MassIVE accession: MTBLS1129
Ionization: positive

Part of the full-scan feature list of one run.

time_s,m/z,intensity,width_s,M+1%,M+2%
474,230.141,3.8e3,2,-,-
474,362.900,2.2e3,3,-,-
474,601.521,2.0e3,3,-,-
475,100.957,7.2e3,112,-,-
475,282.277,3.5e3,8,-,-
475,368.423,3.2e3,30,28,-
475,226.952,2.7e3,3,-,-
475,112.018,2.3e3,34,-,-
475,399.255,2.1e3,2,-,-
475,343.787,2.4e3,24,-,-
475,629.541,2.3e3,8,40,-
476,565.362,2.4e3,4,-,-
476,473.364,3.7e3,35,-,-
476,666.471,3.4e3,16,-,-
476,790.560,3.2e3,3,-,-
476,137.106,3.2e3,34,-,-
476,653.312,3.0e3,4,-,-
476,648.465,2.9e3,14,-,-
476,191.127,2.4e3,33,-,-
476,597.341,2.3e3,16,-,-
476,261.130,9.9e3,15,-,-
476,653.323,3.0e3,2,-,-
477,516.387,8.1e3,9,-,-
477,605.554,5.8e3,3,-,-
477,145.954,4.5e3,31,-,-
477,384.306,4.1e3,15,-,-
477,230.138,4.0e3,9,-,-
477,509.285,2.1e3,5,-,-
477,118.121,1.1e4,6,-,-
477,604.442,4.1e3,9,-,-
477,310.306,2.4e3,3,-,-
477,362.905,2.3e3,13,-,-
477,399.248,2.3e3,3,-,-
477,92.006,2.3e3,26,-,-
477,176.116,2.9e3,20,-,-
477,283.172,2.4e3,3,-,-
477,742.570,2.2e3,3,-,-
478,667.553,8.3e3,3,47,14
478,383.202,6.4e3,16,-,-
478,768.568,4.4e3,9,-,-
478,622.442,3.0e3,32,-,-
478,534.392,2.7e3,8,-,-
478,353.141,2.0e3,10,-,-
478,317.205,2.0e3,8,-,-
478,143.959,1.0e4,32,-,-
478,606.548,2.1e3,3,-,-
478,560.413,5.7e3,25,-,-
478,245.099,3.4e3,3,-,-
478,414.270,3.2e3,4,-,-
478,628.542,2.9e3,3,-,-
478,426.219,2.0e3,17,-,-
479,538.341,8.4e3,64,-,-
479,517.387,3.4e3,41,-,-
479,133.063,3.3e3,6,-,-
479,158.962,3.0e3,10,-,-
479,152.083,2.4e3,13,-,-
479,735.568,2.3e3,7,-,-
479,229.139,9.2e3,11,-,-
479,186.980,6.2e3,32,-,-
479,832.577,4.9e3,21,-,-
479,850.548,2.4e3,3,-,-
479,199.964,2.2e3,3,-,-
479,166.105,6.9e3,35,-,-
479,465.234,3.5e3,7,-,-
480,399.253,2.3e3,2,-,-
480,333.276,5.5e3,3,25,-
480,460.269,4.3e3,7,-,-
480,561.416,3.1e3,13,-,-
480,534.388,2.8e3,17,-,-
480,389.197,1.1e4,2,-,-
480,241.884,1.0e4,2,-,-
480,280.095,7.8e3,17,-,-
480,453.167,2.7e3,8,-,-
480,302.080,2.1e3,11,-,-
480,225.194,2.1e3,10,-,-
481,362.237,4.8e3,58,-,-
481,377.238,3.9e3,3,-,-
481,461.289,2.2e3,5,-,-
481,542.357,2.1e3,4,-,-
481,406.534,7.4e3,3,-,-
481,360.321,4.9e3,6,-,-
481,520.372,4.9e3,4,-,-
481,321.313,3.1e3,6,-,-
481,666.475,3.1e3,4,-,-
481,166.986,2.5e3,54,-,-
481,271.154,2.4e3,3,-,-
481,606.560,2.0e3,3,-,-
481,789.622,4.8e3,55,-,-
481,466.530,3.7e3,4,-,-
481,89.507,3.7e3,49,-,-
481,762.604,3.4e3,23,-,-
481,754.577,3.0e3,11,-,-
481,735.572,2.6e3,5,-,-
481,797.517,2.3e3,36,-,-
481,340.353,2.1e3,3,-,-
482,752.551,8.1e3,15,-,-
482,832.571,5.7e3,3,-,-
482,560.408,5.7e3,4,-,-
482,774.538,4.4e3,36,36,-
482,865.517,2.9e3,28,-,-
482,562.513,2.2e3,3,-,-
482,705.587,6.7e3,2,-,-
482,245.099,3.3e3,7,-,-
482,741.532,2.7e3,22,-,-
482,231.132,2.4e3,3,-,-
482,794.585,2.1e3,4,-,-
482,606.552,2.1e3,4,-,-
482,235.043,2.0e3,6,-,-
482,731.602,8.4e3,51,-,-
482,604.430,3.6e3,2,-,-
482,315.192,3.2e3,8,-,-
482,139.093,2.3e3,2,-,-
482,151.095,2.1e3,3,-,-
483,667.521,3.1e3,11,-,-
483,718.582,2.0e3,12,-,-
483,247.163,5.3e3,5,-,-
483,677.552,2.8e3,11,-,-
483,329.270,2.5e3,10,47,-
484,628.532,2.9e3,11,-,-
484,220.023,5.1e3,8,-,-
484,774.545,4.1e3,3,-,-
484,732.598,3.4e3,13,-,-
484,578.409,3.0e3,3,-,-
484,670.419,3.0e3,45,-,-
484,226.952,3.0e3,5,-,-
484,705.580,7.3e3,6,29,-
484,337.103,6.3e3,51,-,-
484,471.329,4.8e3,53,-,-
484,133.066,2.9e3,2,-,-
485,753.574,9.5e3,35,-,-
485,460.274,5.4e3,14,-,-
485,203.129,2.1e3,6,-,-
485,415.209,2.1e3,20,-,-
485,383.206,8.0e3,4,-,-
485,798.537,3.4e3,7,-,-
485,461.295,2.7e3,3,-,-
485,283.175,2.5e3,5,-,-
485,868.542,2.2e3,13,-,-
485,811.599,7.9e3,31,-,-
485,727.563,6.4e3,25,-,-
485,768.577,4.9e3,6,-,-
485,746.598,3.6e3,51,41,-
485,790.557,2.6e3,14,-,-
485,393.219,2.1e3,6,-,-
486,218.151,4.4e3,5,-,-
486,395.219,4.3e3,3,-,-
486,824.538,2.4e3,24,-,-
486,867.537,4.0e3,36,-,-
486,248.055,3.7e3,5,-,-
486,666.478,3.4e3,8,-,-
486,139.096,2.9e3,42,-,-
486,639.494,2.2e3,11,41,-
486,489.360,9.0e3,80,-,-
486,282.277,3.0e3,9,-,-
486,465.241,3.0e3,2,-,-
486,273.152,2.4e3,2,-,-
486,312.151,2.4e3,6,-,-
487,229.142,9.6e3,3,-,-
487,220.026,4.8e3,4,-,-
487,184.073,7.6e3,46,-,-
487,310.306,2.1e3,3,-,-
487,788.608,1.1e4,1,-,-
487,280.095,5.4e3,8,-,-
487,796.517,4.1e3,41,-,-
487,713.442,4.1e3,73,-,-
487,699.528,2.4e3,5,-,-
487,509.286,2.3e3,17,-,-
488,158.153,3.6e3,138,-,-
488,835.661,2.9e3,24,-,-
488,735.587,2.4e3,3,-,-
488,893.551,2.2e3,20,53,-
488,850.552,3.4e3,11,40,-
488,167.990,3.2e3,14,-,-
488,766.547,2.6e3,4,-,-
488,315.188,2.4e3,14,-,-
488,744.594,2.3e3,9,55,-
488,546.398,2.1e3,4,-,-
488,764.547,2.0e3,17,-,-
488,354.283,8.1e3,76,-,-
488,832.578,7.2e3,17,51,-
488,301.073,6.7e3,115,21,-
488,756.540,6.4e3,22,38,-
488,768.570,5.1e3,8,34,-
488,414.271,4.3e3,16,-,-
488,195.157,3.0e3,60,-,-
488,465.233,2.9e3,5,-,-
488,441.298,2.6e3,17,-,-
488,378.209,2.5e3,4,-,-
488,643.256,2.5e3,8,-,-
488,865.529,2.4e3,4,-,-
488,553.311,2.4e3,22,-,-
488,415.210,2.3e3,18,-,-
488,868.542,2.1e3,8,-,-
488,557.219,2.1e3,9,-,-
488,597.333,2.0e3,5,-,-
489,118.065,1.1e4,10,-,-
489,494.315,1.0e4,39,18,-
489,669.416,7.8e3,46,-,-
489,756.549,6.3e3,4,38,-
489,582.368,6.3e3,60,-,-
